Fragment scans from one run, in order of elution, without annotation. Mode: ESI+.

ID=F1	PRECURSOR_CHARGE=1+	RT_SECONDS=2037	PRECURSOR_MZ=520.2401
m/z  intensidad
281.032  51
282.054  70
395.230  105
484.204  559
485.210  31
501.426  33
502.269  999
503.179  105
504.073  177
505.011  24

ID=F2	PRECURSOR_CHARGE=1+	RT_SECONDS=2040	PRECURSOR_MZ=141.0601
m/z  intensidad
94.960  343
97.939  124
108.957  362
109.966  133
111.030  999
111.995  129
112.955  421
121.001  432
121.884  84
126.966  276

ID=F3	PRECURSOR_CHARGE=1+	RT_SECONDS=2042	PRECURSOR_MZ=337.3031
m/z  intensidad
209.165  219
211.082  36
225.142  46
227.118  140
239.131  38
293.261  46
295.318  42
309.222  102
319.209  999
320.227  143

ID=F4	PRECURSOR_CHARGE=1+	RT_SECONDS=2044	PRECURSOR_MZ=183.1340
m/z  intensidad
70.002  63
86.106  27
127.077  136
138.121  869
139.179  33
155.166  999
156.145  44

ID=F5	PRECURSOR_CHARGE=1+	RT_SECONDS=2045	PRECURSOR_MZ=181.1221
m/z  intensidad
69.979  48
121.114  41
125.119  535
134.093  45
135.120  68
136.109  45
153.086  999
154.102  105
163.062  280
164.121  42

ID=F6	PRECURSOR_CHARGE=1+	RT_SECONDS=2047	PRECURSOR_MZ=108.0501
m/z  intensidad
52.931  73
80.023  655
81.101  999
92.989  50

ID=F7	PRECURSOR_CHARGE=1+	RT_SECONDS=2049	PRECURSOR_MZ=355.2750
m/z  intensidad
127.139  725
128.086  38
137.160  115
155.182  999
156.181  70

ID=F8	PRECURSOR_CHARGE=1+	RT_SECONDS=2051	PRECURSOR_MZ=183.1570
m/z  intensidad
70.020  55
127.105  135
138.095  906
139.079  51
155.146  999

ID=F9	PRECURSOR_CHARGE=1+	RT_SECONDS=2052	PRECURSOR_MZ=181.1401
m/z  intensidad
69.998  77
121.102  52
125.169  442
135.092  68
136.130  51
137.120  45
153.073  999
154.063  115
163.102  253
164.025  69

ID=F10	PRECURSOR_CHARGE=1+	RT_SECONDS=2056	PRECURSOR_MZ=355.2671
m/z  intensidad
109.106  102
127.124  696
128.111  40
137.145  86
155.099  999
156.133  63

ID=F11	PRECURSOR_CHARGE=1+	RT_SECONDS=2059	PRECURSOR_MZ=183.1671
m/z  intensidad
70.095  44
86.022  22
127.111  111
138.133  835
139.100  38
155.133  999

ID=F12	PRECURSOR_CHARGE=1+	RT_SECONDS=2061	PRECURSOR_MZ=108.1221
m/z  intensidad
52.900  43
66.936  46
80.036  473
80.961  999
81.988  24

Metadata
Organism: Trichophyton erinacei
Acquired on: Orbitrap Fusion
Medium: Sabouraud dextrose broth
Extract: HP-20 resin, acetone eluate
Material: culture broth extract
Strain: IMI 101051
Study: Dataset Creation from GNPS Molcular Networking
